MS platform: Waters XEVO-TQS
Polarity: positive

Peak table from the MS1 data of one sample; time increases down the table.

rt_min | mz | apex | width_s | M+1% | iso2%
5.67 | 214.702 | 1.7e7 | 18 | - | -
5.67 | 214.639 | 1.7e7 | 20 | - | -
5.67 | 215.080 | 1.7e7 | 20 | - | -
5.67 | 214.576 | 1.4e7 | 20 | - | -
5.67 | 214.513 | 1.3e7 | 20 | - | -
5.67 | 82.890 | 3.7e6 | 12 | - | -
5.67 | 298.691 | 2.9e6 | 8 | - | -
5.67 | 216.088 | 2.3e6 | 12 | - | -
5.67 | 216.025 | 2.0e6 | 14 | - | -
5.70 | 214.765 | 1.8e7 | 18 | - | -
5.70 | 214.828 | 1.8e7 | 20 | 28 | -
5.70 | 215.017 | 1.8e7 | 20 | - | -
5.70 | 214.954 | 1.7e7 | 20 | 16 | -
5.70 | 215.143 | 1.7e7 | 20 | - | -
5.70 | 200.966 | 1.5e7 | 14 | - | -
5.70 | 201.029 | 1.5e7 | 14 | - | -
5.70 | 201.218 | 1.4e7 | 12 | - | -
5.70 | 215.206 | 1.3e7 | 20 | - | -
5.70 | 214.450 | 1.3e7 | 16 | - | -
5.70 | 215.269 | 1.0e7 | 20 | 30 | -
5.70 | 200.399 | 8.7e6 | 14 | - | -
5.70 | 214.387 | 6.9e6 | 24 | - | -
5.70 | 261.453 | 3.1e6 | 22 | - | -
5.70 | 215.962 | 3.0e6 | 14 | - | -
5.70 | 298.880 | 2.9e6 | 28 | - | -
5.70 | 132.351 | 2.8e6 | 48 | - | -
5.70 | 298.817 | 2.7e6 | 24 | - | -
5.70 | 259.941 | 2.6e6 | 18 | - | -
5.73 | 200.840 | 1.6e7 | 12 | 28 | -
5.73 | 201.092 | 1.4e7 | 12 | - | -
5.73 | 200.714 | 1.4e7 | 14 | - | -
5.73 | 200.903 | 1.4e7 | 14 | 20 | -
5.73 | 200.777 | 1.3e7 | 14 | - | -
5.73 | 200.651 | 1.3e7 | 12 | - | -
5.73 | 200.588 | 1.3e7 | 14 | - | -
5.73 | 201.155 | 1.2e7 | 14 | - | -
5.73 | 200.525 | 9.9e6 | 16 | - | -
5.73 | 200.462 | 8.8e6 | 16 | - | -
5.73 | 201.281 | 7.7e6 | 14 | - | -
5.73 | 221.444 | 4.2e6 | 20 | - | -
5.73 | 222.263 | 4.0e6 | 18 | - | -
5.73 | 260.004 | 3.2e6 | 16 | - | -
5.73 | 82.638 | 3.2e6 | 10 | - | -
5.73 | 299.006 | 3.2e6 | 34 | - | -
5.73 | 82.764 | 3.2e6 | 12 | - | -
5.73 | 217.159 | 2.9e6 | 8 | - | -
5.73 | 259.878 | 2.8e6 | 18 | - | -
5.73 | 487.525 | 2.3e6 | 16 | - | -
5.77 | 172.739 | 1.7e7 | 34 | - | -
5.77 | 172.865 | 1.6e7 | 26 | - | -
5.77 | 173.054 | 1.6e7 | 42 | - | -
5.77 | 172.802 | 1.6e7 | 24 | - | -
5.77 | 173.180 | 1.3e7 | 32 | - | -
5.77 | 172.424 | 1.2e7 | 38 | - | -
5.77 | 172.487 | 1.2e7 | 66 | - | -
5.77 | 173.243 | 8.2e6 | 28 | - | -
5.77 | 173.306 | 6.6e6 | 24 | - | -
5.77 | 83.079 | 4.3e6 | 14 | - | -
5.77 | 82.827 | 4.0e6 | 16 | - | -
5.77 | 83.016 | 3.8e6 | 16 | - | -
5.77 | 221.381 | 3.0e6 | 16 | - | -
5.77 | 82.575 | 3.0e6 | 10 | - | -
5.77 | 298.754 | 2.6e6 | 32 | - | -
5.77 | 82.701 | 2.5e6 | 16 | - | -
5.77 | 298.502 | 2.3e6 | 14 | - | -
5.80 | 172.991 | 1.7e7 | 34 | - | -
5.80 | 172.928 | 1.5e7 | 58 | - | -
5.80 | 172.613 | 1.4e7 | 68 | - | -
5.80 | 172.550 | 1.4e7 | 32 | - | -
5.80 | 172.676 | 1.4e7 | 64 | - | -
5.80 | 221.507 | 5.0e6 | 18 | - | -
5.80 | 260.319 | 2.8e6 | 40 | - | -
5.80 | 131.343 | 2.8e6 | 38 | - | -
5.80 | 216.970 | 2.7e6 | 8 | - | -
5.83 | 138.778 | 8.2e6 | 8 | - | -
5.83 | 138.715 | 7.6e6 | 8 | - | -
5.83 | 139.093 | 7.3e6 | 8 | - | -
5.83 | 139.030 | 6.4e6 | 8 | - | -
5.83 | 139.156 | 6.0e6 | 8 | - | -
5.83 | 138.526 | 6.0e6 | 8 | - | -
5.83 | 138.904 | 5.8e6 | 8 | - | -
5.83 | 326.603 | 3.5e6 | 62 | - | -
5.83 | 149.363 | 3.4e6 | 48 | - | -
5.83 | 326.792 | 3.1e6 | 58 | - | -
5.83 | 172.298 | 3.0e6 | 22 | - | -
5.83 | 281.868 | 2.7e6 | 14 | - | -
5.87 | 326.918 | 3.1e6 | 52 | - | -
5.87 | 327.044 | 2.8e6 | 40 | - | -
5.87 | 281.553 | 2.4e6 | 8 | - | -
5.90 | 240.346 | 3.5e6 | 50 | - | -
5.90 | 486.705 | 3.3e6 | 68 | - | -
5.90 | 281.616 | 2.7e6 | 14 | - | -
5.93 | 142.369 | 2.7e7 | 12 | - | -
5.93 | 180.741 | 4.7e6 | 8 | - | -
5.93 | 487.398 | 4.1e6 | 30 | - | -
5.93 | 240.157 | 3.8e6 | 68 | - | -
5.97 | 95.870 | 4.1e7 | 12 | - | -
5.97 | 95.996 | 4.0e7 | 12 | - | -
5.97 | 95.807 | 3.9e7 | 10 | - | -
5.97 | 125.924 | 3.8e7 | 10 | - | -
